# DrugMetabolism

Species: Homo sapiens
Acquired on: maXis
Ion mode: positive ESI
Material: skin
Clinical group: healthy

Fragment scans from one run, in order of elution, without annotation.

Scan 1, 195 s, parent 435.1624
97.0953 2
125.0913 5
126.0937 1
135.0743 1
143.1036 1
171.0972 6
175.1069 1
189.1102 8
227.1258 45
228.1290 7
235.1314 4
245.1360 29
246.1399 4
317.1352 1
377.1542 9
397.2214 15
398.2242 3
415.2320 41
416.2359 9
417.2375 2
433.2189 3
433.2516 2
435.1623 100

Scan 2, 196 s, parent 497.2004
117.0642 4
119.0820 2
125.0954 4
148.1153 2
175.1099 5
183.0968 3
251.1632 2
259.0927 100
260.0953 16
261.1094 92
262.1113 14
267.1571 2
288.1259 2
301.1447 3
377.1544 6
378.1639 3
437.1800 22
438.1808 5
439.1945 3
454.9530 2
479.3014 2
495.2188 5
495.2679 8
495.3251 2
497.1996 77

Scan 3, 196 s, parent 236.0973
87.0349 2
91.0466 2
97.0961 2
105.0274 22
106.0312 5
115.0717 10
116.0711 2
125.0787 4
142.0734 2
151.1089 2
153.0212 3
155.0650 2
160.0409 3
162.9568 3
163.0710 100
164.0718 2
171.0229 3
173.1331 3
175.0925 2
175.1123 2
177.0896 2
178.9996 2
187.0857 3
189.1075 3
209.0556 3
212.0980 3
227.0540 4
236.0976 16

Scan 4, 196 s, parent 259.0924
99.0322 1
113.0894 1
114.0954 1
119.0797 1
123.0390 1
141.1262 1
183.1029 1
200.1154 1
215.2650 1
220.0927 1
227.1168 1
238.1222 1
239.1113 1
259.0929 100

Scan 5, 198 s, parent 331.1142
93.0633 2
95.0802 1
97.0930 1
99.0745 1
135.0806 1
149.0549 15
151.1087 1
163.0360 1
163.0740 1
167.1047 2
195.1361 1
211.1278 2
223.1717 1
227.1315 1
259.1942 2
277.2167 2
286.1889 1
290.1282 1
292.1411 1
293.2020 3
294.2151 4
295.2250 2
311.2203 2
314.2698 4
315.1228 2
329.1268 1
329.1892 1
331.1144 100

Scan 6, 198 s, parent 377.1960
81.0649 5
99.0393 5
111.0725 5
149.0540 19
149.0751 5
166.0853 5
175.1465 5
205.1196 8
211.0785 7
223.1271 5
253.0836 7
253.1246 9
253.1563 6
261.1048 19
264.1111 8
275.1223 5
287.1075 5
303.1523 7
317.1847 6
317.6873 5
330.1618 5
342.1331 5
347.6907 5
375.1349 5
375.1863 9
375.2154 8
375.2603 5
377.1923 100

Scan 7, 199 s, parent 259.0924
258.0969 1
259.0923 100

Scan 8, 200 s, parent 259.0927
137.0524 1
259.0926 100

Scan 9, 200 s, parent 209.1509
94.0712 9
95.0814 5
97.0581 10
99.0353 8
109.0570 10
119.0811 11
123.0752 7
124.0820 8
125.0938 8
133.0897 6
137.0571 8
138.0986 9
145.0910 8
149.0542 100
150.0937 11
151.1085 24
158.0752 11
173.1289 9
181.0860 10
183.0133 5
188.0343 9
191.1413 8
192.1518 8
193.1100 5
209.1523 64

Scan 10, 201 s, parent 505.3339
109.0598 2
121.0959 4
136.0778 2
180.0926 2
211.1355 2
228.1227 3
233.0676 3
235.1342 2
261.1011 2
265.1421 3
267.1521 7
291.1298 2
291.1650 3
293.1693 4
295.1642 2
319.1460 2
351.2133 2
387.1840 2
442.2186 2
445.2577 2
467.2442 2
485.2484 3
487.2617 3
502.2469 2
503.2183 6
503.2672 8
503.2922 12
505.3340 100

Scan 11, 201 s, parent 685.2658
125.0612 19
183.1156 11
199.1163 13
247.0598 10
292.1179 16
325.1984 10
353.2350 12
354.2384 26
355.1369 19
365.1303 13
373.1970 16
380.1835 12
388.2063 11
399.9894 11
413.6742 19
428.7535 13
445.1745 16
447.2168 15
449.2564 13
469.2017 16
525.6454 12
587.3469 11
625.2497 37
682.3168 12
683.3264 38
683.3828 18
683.4229 14
685.2719 100

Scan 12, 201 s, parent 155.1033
79.0546 2
81.0276 3
81.0634 6
85.0634 2
95.0413 3
95.0796 11
99.0395 3
109.0587 3
109.0957 100
110.1007 3
113.0557 3
137.0934 37
155.1022 50

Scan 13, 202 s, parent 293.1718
111.0719 9
123.0378 43
126.0964 8
135.0764 9
136.0820 10
143.0923 10
147.1114 10
151.1092 17
152.0699 12
165.1247 20
177.0924 13
183.0991 54
196.0302 10
205.0708 10
205.1315 11
229.1615 9
233.1142 13
235.1259 35
239.0582 13
249.1450 14
256.1065 15
256.1460 9
257.1610 11
262.1639 14
275.1821 10
275.2038 10
277.2145 36
293.1711 100

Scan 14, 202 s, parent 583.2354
155.0794 2
201.1262 6
203.1019 2
223.0995 2
245.1516 2
253.1744 1
267.1563 4
343.1547 2
345.1192 1
387.2099 2
403.1805 5
404.1925 1
429.2217 1
453.2559 1
462.2379 1
463.1948 8
464.1946 2
523.2172 18
524.2162 5
525.2335 2
529.3372 2
563.2839 1
563.3282 1
580.2753 2
580.3513 5
581.2863 7
581.3309 10
583.2357 100

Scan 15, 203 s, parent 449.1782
133.0602 5
139.1063 2
183.0668 1
189.1064 3
191.1007 3
219.1452 1
223.0928 1
227.1225 4
241.1413 3
245.1375 2
246.1362 1
259.1525 4
261.1098 1
269.1398 2
271.2061 2
287.1128 1
333.0914 4
349.1870 2
351.2065 2
391.2079 2
400.1810 1
411.2371 3
429.2545 6
430.2552 4
431.2442 1
447.2303 4
447.2649 5
449.1778 100

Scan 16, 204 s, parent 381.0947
141.0911 5
150.1055 5
158.9967 5
159.0832 7
159.1128 9
163.0743 8
173.1298 10
177.9473 5
206.1383 7
226.1019 6
233.0759 43
238.1335 5
241.0585 6
251.1195 6
263.1595 8
270.1471 5
279.1595 5
311.1117 6
329.1087 6
329.2201 5
335.2269 7
347.1993 6
361.2033 6
379.1237 6
379.2120 25
379.2506 7
379.2968 7
381.0944 100

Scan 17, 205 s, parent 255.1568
82.9835 7
123.0762 8
143.0319 8
143.0975 8
146.0555 9
151.1436 21
153.0905 7
163.0715 27
164.0770 10
173.1264 8
180.0531 12
191.1357 9
193.1020 12
195.1346 100
197.0125 11
199.0955 7
209.1458 13
211.0777 9
211.1302 7
213.0426 8
217.0903 14
222.1165 11
231.1246 10
236.0919 7
237.1399 16
238.1807 7
239.1287 12
255.1568 44

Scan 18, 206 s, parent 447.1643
89.0532 13
105.0272 6
149.0191 40
149.0557 100
150.0197 3
150.0584 13
163.0721 3
193.0837 26
194.0885 2
229.0653 2
237.0547 2
237.0735 4
281.1008 4
327.1408 3
333.2310 2
341.0983 9
427.2447 3
445.2536 8
445.3182 9

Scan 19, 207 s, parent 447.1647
89.0531 20
105.0284 4
149.0200 42
149.0556 100
150.0252 3
150.0591 7
163.0698 3
165.0937 3
179.0647 2
193.0825 22
229.0650 5
237.0722 6
238.0747 3
243.0688 2
281.1012 3
317.1664 2
323.1263 3
341.1022 4
385.1313 2
445.2300 9
445.3169 3

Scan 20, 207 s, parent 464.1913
89.0566 29
99.0399 17
135.0772 11
149.0185 58
149.0558 100
155.0650 12
193.0845 49
193.1176 11
211.0908 12
213.0366 14
237.0766 29
243.0611 26
249.1402 11
256.1441 12
265.1440 15
277.0660 10
299.1756 11
341.1109 31
355.2880 10
385.1327 11
387.2150 10
421.2485 11
434.1337 10
447.1640 12
461.2455 45
461.2853 27
462.2562 16
462.3107 16

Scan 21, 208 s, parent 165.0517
79.0508 7
105.0290 10
121.0231 6
139.1261 4
165.0506 100

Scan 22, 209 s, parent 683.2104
83.0415 3
207.1360 3
243.1471 3
321.1153 3
329.1477 3
337.0959 7
337.1820 3
349.2011 3
351.1377 3
353.0993 100
354.1034 23
365.1371 10
366.1454 8
367.2071 5
369.2151 4
371.1852 4
375.1791 3
383.1749 4
460.9945 3
517.2557 3
567.3284 3
618.3132 3
647.3171 3
680.3057 5
680.3490 7
681.2538 3
681.3470 8
681.3920 6

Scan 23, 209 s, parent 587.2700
95.0447 8
107.0775 8
119.0795 8
125.0901 8
169.0992 10
171.0962 14
185.1288 8
215.1418 9
227.1409 56
228.1414 9
261.1054 15
287.1616 27
288.1703 12
321.2023 9
329.1759 8
337.1010 16
347.1833 20
397.1551 10
401.2208 9
467.2231 11
524.2175 20
527.2517 27
528.2574 17
551.3178 8
584.2421 100
585.2569 40
585.3346 27
587.2634 20

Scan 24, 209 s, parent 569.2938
123.1134 3
139.0696 4
147.1115 3
149.0556 3
151.0697 3
151.1095 3
155.0996 4
167.0644 3
213.1110 4
227.1298 3
261.1135 5
265.1407 3
271.0814 4
329.1189 3
333.1688 5
335.2000 3
349.1678 3
381.1943 3
395.2106 5
403.1011 3
409.1757 4
551.3123 5
552.3096 3
566.2853 5
566.3771 8
567.2426 6
567.3143 24
569.2911 100

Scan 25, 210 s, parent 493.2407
97.0939 2
121.0617 3
125.0907 4
153.1428 2
159.1103 3
163.1066 3
177.0180 2
203.1390 3
234.0802 2
293.1412 4
293.1729 3
305.1277 2
312.1996 2
333.1583 3
335.1658 2
337.1154 3
363.1288 2
391.2139 3
432.8663 2
434.2263 3
441.2993 2
474.2954 3
475.3387 2
490.2899 3
490.3410 2
491.2313 4
491.2698 15
493.2398 100

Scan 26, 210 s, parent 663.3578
149.0514 7
227.1391 17
287.1615 7
331.1933 6
333.2058 13
335.1813 9
335.2179 10
337.1036 100
347.1828 7
351.2168 7
353.1005 46
354.1041 8
397.2199 12
415.2289 11
425.2128 7
457.2371 8
475.2533 15
476.2593 8
489.2116 6
527.2540 14
609.2524 10
625.3234 6
627.3395 11
646.3382 6
661.2702 6
661.3265 6
661.3702 7
661.4003 7

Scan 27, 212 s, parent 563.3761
143.1131 2
165.0851 2
167.0666 2
189.1127 2
207.0984 2
233.0684 2
248.1131 2
249.1114 2
251.1257 2
261.1476 2
306.1770 2
307.1386 2
323.1813 2
337.1007 3
353.0995 7
361.2147 2
377.1914 2
381.1844 3
436.2014 2
448.2763 2
514.2633 2
543.2791 2
547.3194 2
560.2606 2
560.3043 3
560.3285 3
561.3418 18
563.3743 100

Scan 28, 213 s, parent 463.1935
123.1097 1
125.0897 1
133.0848 1
147.1174 2
175.1041 2
189.1074 2
191.0592 1
196.0878 1
233.0775 2
243.1579 2
249.1522 3
267.1631 2
287.1542 1
305.0944 2
336.1385 1
347.1113 4
348.1200 1
349.1577 1
405.0943 1
427.2896 1
459.1814 1
460.2397 3
461.1228 1
461.2168 7
461.2540 5
461.2799 6
461.3634 2
463.1936 100

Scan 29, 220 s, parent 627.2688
143.1011 7
183.0774 7
227.0628 10
227.1257 19
245.0670 6
257.1406 7
298.2172 7
311.1443 9
311.1869 7
337.1017 9
351.2121 12
381.2295 13
389.1719 11
423.2509 8
439.1559 12
440.2314 9
453.1747 11
457.1772 14
505.2005 9
565.2225 9
612.3094 7
623.0275 7
624.0388 50
624.3169 12
625.0330 14
625.2571 29
625.3199 30
627.2723 100

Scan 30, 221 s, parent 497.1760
111.0767 3
143.0965 3
167.1026 3
179.1474 3
183.1324 3
184.1065 3
184.1529 3
189.1222 3
196.1297 3
207.1277 4
233.0750 4
251.1236 3
261.0011 3
261.1086 16
277.1332 3
289.1058 4
290.1467 3
350.2393 3
383.1857 3
441.2448 3
460.2917 3
479.2928 5
494.2709 5
494.3214 5
495.1490 3
495.2583 10
495.3319 7
497.1781 100

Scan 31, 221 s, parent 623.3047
331.9551 4
393.9691 8
435.1978 6
437.2101 5
455.9887 5
475.9933 6
477.9901 7
540.0065 21
558.0168 10
621.2935 7
621.4155 23
623.3040 100

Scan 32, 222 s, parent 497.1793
133.0827 2
135.0775 3
189.1274 2
191.1375 3
213.1614 2
227.1200 2
233.0783 4
234.1021 2
235.1262 2
261.1080 15
266.1248 2
289.1382 2
293.1980 3
341.1586 2
355.2203 2
382.1184 2
392.1928 2
399.2529 2
441.2931 2
462.2923 2
463.3595 2
475.6971 2
477.3279 2
481.3134 2
494.7260 2
495.2504 3
495.2910 8
497.1776 100

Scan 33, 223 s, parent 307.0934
125.0905 8
133.0984 3
138.0801 3
139.0429 3
139.0678 3
165.0902 4
173.1125 4
183.0980 3
194.0712 3
209.1555 3
212.0945 4
220.1037 3
227.0564 5
227.1280 4
235.0913 5
245.0668 4
245.1352 3
247.0985 3
255.1070 3
263.0742 14
263.2054 3
283.0660 4
291.1885 3
292.2026 3
297.1513 3
298.1433 3
305.1652 7
307.0938 100

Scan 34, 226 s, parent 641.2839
149.0567 5
171.1086 3
207.1326 5
213.1153 4
215.0503 3
227.1287 7
228.1326 4
279.2360 3
333.1772 3
333.2070 3
351.1824 3
369.2112 4
390.0665 4
411.1989 3
415.1594 4
425.2156 3
453.1794 28
454.1784 7
471.1893 18
472.1949 5
499.2865 5
510.2530 3
607.3033 3
623.3406 7
624.2958 3
638.3733 4
639.3324 22
641.2849 100

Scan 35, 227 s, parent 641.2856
133.0867 15
155.0161 8
178.0887 13
185.1186 8
207.1046 12
227.1272 10
263.0770 9
320.1386 8
337.1080 15
353.2211 9
365.1156 8
407.2447 12
431.2401 8
453.1779 14
453.2382 8
454.2583 9
477.3491 10
482.1674 8
621.3343 9
623.3256 11
624.3478 11
638.3090 21
638.3618 11
639.2675 17
639.3312 26
639.3705 41
639.4269 13
641.2844 100

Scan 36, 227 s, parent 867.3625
183.1042 2
268.2594 2
279.2272 2
294.1804 2
295.2364 2
315.1946 2
355.1543 2
365.2140 3
366.1983 2
371.3306 2
411.2601 2
437.1993 2
438.1946 2
449.2448 2
453.1777 2
555.3005 2
608.0078 2
615.7336 2
698.3389 2
747.3284 3
807.3415 19
808.3432 4
809.3654 3
863.4106 3
864.4655 2
865.3895 3
865.5433 2
867.3624 100

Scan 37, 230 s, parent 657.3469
171.1015 17
184.0672 15
227.1256 100
228.1299 13
335.2236 29
337.1008 12
337.2351 17
341.2000 17
342.1946 16
345.1690 32
397.2201 37
398.2231 21
409.2500 14
415.2298 45
416.2360 13
451.2324 26
469.2450 62
470.2448 34
621.3318 22
622.3305 17
639.3404 40
640.3398 34
641.3471 23
645.3262 16
653.3583 14
654.3543 20
655.2926 15
655.3454 33

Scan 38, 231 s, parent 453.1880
85.0595 3
137.0937 2
166.1042 4
167.0999 3
185.1068 3
195.0762 3
219.0997 2
221.0529 3
221.1186 2
223.0746 3
225.0975 3
227.1212 3
265.2182 3
277.0806 3
294.1493 3
296.0979 5
297.2314 2
299.1834 3
351.2034 4
352.2157 3
411.2215 3
424.2549 3
433.2491 3
434.3183 4
437.2878 4
438.3591 3
451.2701 22
453.1896 100

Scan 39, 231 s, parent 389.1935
81.0631 2
127.1056 5
143.1075 2
152.1014 2
163.0315 2
165.0482 2
173.0658 2
179.1217 3
189.1119 2
197.0369 2
215.1359 2
221.1181 3
230.0758 2
233.0732 6
244.0860 3
275.1325 2
277.2205 3
311.1391 3
345.1848 4
366.2443 2
369.1737 3
369.2303 6
370.2263 4
378.2166 2
387.1626 2
387.2327 3
387.2677 5
389.1926 100

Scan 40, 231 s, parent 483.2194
113.0923 6
125.0899 8
163.0721 7
165.0845 15
181.0832 10
207.0666 7
225.1128 24
265.1412 7
273.1563 7
278.2141 8
285.1267 7
293.2039 8
295.2334 9
304.2094 7
335.1367 7
347.1934 6
355.1688 6
385.2410 6
418.4402 6
444.2599 8
446.3361 7
448.2742 7
463.2856 9
480.3080 12
481.2096 24
481.2766 18
481.3196 17
483.2197 100

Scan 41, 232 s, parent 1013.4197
253.1495 1
331.2027 1
391.2273 1
392.2240 1
451.2567 1
511.2731 1
512.2666 1
653.2827 1
709.4067 1
713.3091 1
773.3029 1
773.3409 1
792.1621 1
833.3586 1
834.3579 1
893.3684 2
894.3758 1
895.3898 1
946.3400 1
953.4014 10
954.4126 3
955.4137 1
1013.4207 100

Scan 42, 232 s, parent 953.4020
133.0612 2
169.0957 2
307.1786 2
311.1252 3
331.2017 2
340.1262 2
351.2154 3
363.2017 2
381.1284 3
387.1507 2
391.2052 2
391.2336 2
457.3302 2
591.3152 3
593.2741 2
595.2759 2
618.9750 2
619.3597 2
622.0327 2
639.2315 2
653.4799 2
773.3597 2
833.3537 7
893.3731 10
894.3771 5
895.4252 2
951.4891 3
953.3990 100

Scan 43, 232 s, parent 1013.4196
201.1289 1
331.2018 1
332.2043 1
391.2211 1
451.2438 1
593.2697 1
713.3004 1
773.3366 1
833.3494 1
893.3774 3
894.3532 1
895.3804 1
953.3952 7
954.4071 3
955.4004 2
956.4150 1
1009.4656 1
1010.4907 1
1013.4191 100

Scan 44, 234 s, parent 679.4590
145.0949 4
179.0651 3
198.1185 2
211.1258 3
217.1615 2
223.1271 4
227.0810 2
277.2192 3
335.2151 3
337.1026 16
337.2585 3
359.1869 3
363.1895 3
363.2345 3
364.1293 3
365.1329 21
365.1813 4
365.2313 6
366.1461 5
389.1843 3
393.2252 3
424.7331 3
551.1835 2
559.1865 3
676.3580 2
677.3634 5
677.4227 8
679.4586 100

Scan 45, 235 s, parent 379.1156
85.0202 8
89.0172 8
109.1005 9
115.0834 7
139.1078 9
175.1048 7
193.1304 6
195.0932 8
201.1452 7
209.1121 8
235.0668 7
242.9357 7
257.0681 12
271.2083 6
277.2174 8
279.2385 7
295.2827 8
319.1435 8
340.2632 8
345.2072 11
359.2386 11
360.2244 8
363.2638 8
377.1453 7
377.1899 22
377.2305 25
377.3199 14
379.1142 100

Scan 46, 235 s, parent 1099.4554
348.2578 1
477.2671 1
478.2656 1
486.1359 1
537.2834 1
591.3362 1
597.3110 1
619.2980 1
679.3133 1
680.3096 1
718.3801 1
740.3347 1
799.3634 1
859.3659 1
860.3820 1
878.9025 1
915.6177 1
979.4318 2
980.4078 1
981.4073 1
1039.4364 6
1040.4230 2
1040.5278 1
1041.4417 2
1086.4899 1
1095.5289 2
1096.4337 1
1099.4580 100

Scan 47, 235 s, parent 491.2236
99.0415 5
109.0227 8
145.0604 9
149.0566 19
163.0712 17
168.0891 7
182.1290 6
277.1496 6
278.1126 5
280.1307 6
309.2255 5
324.6522 8
330.1706 6
334.0950 52
337.1089 9
347.2071 8
371.1030 7
439.2879 5
469.0461 6
475.1048 10
477.3280 6
488.0476 5
488.2982 6
488.3214 7
489.2325 5
489.2798 10
489.3345 9
491.2254 100

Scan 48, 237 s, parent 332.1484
105.0278 3
149.0558 100
150.0597 10

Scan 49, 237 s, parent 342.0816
105.0281 100
106.0319 5
149.0555 100
150.0603 5
163.0724 14
182.9699 6
187.0242 3
193.0865 3
194.9715 8
195.9423 4
196.9507 4
200.9817 3
212.9828 6
220.9917 8
236.9997 4
238.9983 21
265.0107 14
266.0102 6
267.0102 4
268.0094 3
281.0278 11
283.0254 97
284.0302 10
285.0427 3
286.0424 3
340.1102 18
340.2570 4
342.0835 17

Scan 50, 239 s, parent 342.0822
105.0283 85
106.0312 11
149.0558 100
150.0613 7
163.0742 32
182.9694 4
193.1592 3
194.9717 4
212.9830 7
220.9888 6
223.1695 3
237.1546 4
238.9972 18
240.0009 3
257.0078 4
265.0112 14
267.0127 4
268.0218 3
281.0316 13
283.0253 84
284.0255 6
285.0266 8
307.2254 3
307.2578 3
340.1176 15
340.2508 4
340.3640 4
342.0853 18

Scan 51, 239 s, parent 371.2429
83.0424 2
83.0799 3
97.0954 4
109.0945 3
125.0925 10
126.0938 2
127.1070 9
135.0776 2
140.0947 2
143.0959 2
149.0558 23
153.0896 3
171.0984 9
189.1074 17
225.0890 2
227.1257 6
263.0742 2
268.2613 3
286.1138 4
290.1234 2
295.2248 2
309.2334 2
315.1215 2
319.1104 4
351.2506 2
363.7058 2
369.3793 5
371.2423 100
